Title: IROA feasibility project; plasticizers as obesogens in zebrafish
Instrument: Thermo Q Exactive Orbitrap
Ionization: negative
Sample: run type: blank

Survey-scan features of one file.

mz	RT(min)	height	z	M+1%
133.014	0.85	6.4e3	-	-
231.932	0.86	1.5e4	-	-
103.999	0.86	8.6e3	-	-
300.890	0.86	4.5e3	-	-
126.881	0.86	1.4e4	-	-
89.075	0.87	3.6e4	-	-
112.004	0.87	7.3e3	-	-
158.847	0.87	7.5e3	-	-
138.965	0.87	4.6e3	-	-
75.008	0.88	3.2e4	-	-
93.008	0.88	1.5e4	-	-
259.876	0.88	1.3e4	-	-
187.941	0.88	4.5e3	-	-
130.014	0.89	1.4e4	-	-
323.901	0.90	1.5e4	-	-
182.896	0.90	1.4e4	-	-
222.947	0.90	8.4e3	-	-
260.897	0.90	2.2e4	-	-
205.840	0.90	1.5e4	-	-
147.940	0.90	8.5e3	-	-
224.963	0.91	7.2e3	-	-
138.907	0.91	7.2e3	-	-
304.914	0.91	9.9e3	-	-
178.977	0.92	8.8e3	-	-
248.960	0.92	8.7e3	-	-
88.901	0.93	3.4e4	-	-
290.861	0.93	4.7e3	-	-
88.967	0.93	3.8e4	-	-
198.894	0.93	9.2e3	-	-
103.920	0.93	8.7e3	-	-
132.030	0.93	1.2e4	-	-
111.973	0.93	7.3e3	-	-
148.943	0.93	6.6e3	-	-
219.893	0.93	4.8e3	-	-
89.077	0.94	1.7e4	-	-
226.928	0.94	8.3e3	-	-
156.962	0.95	7.3e3	-	-
150.962	0.95	7.2e3	-	-
376.816	0.96	7.1e3	-	-
238.878	0.96	8.0e3	-	-
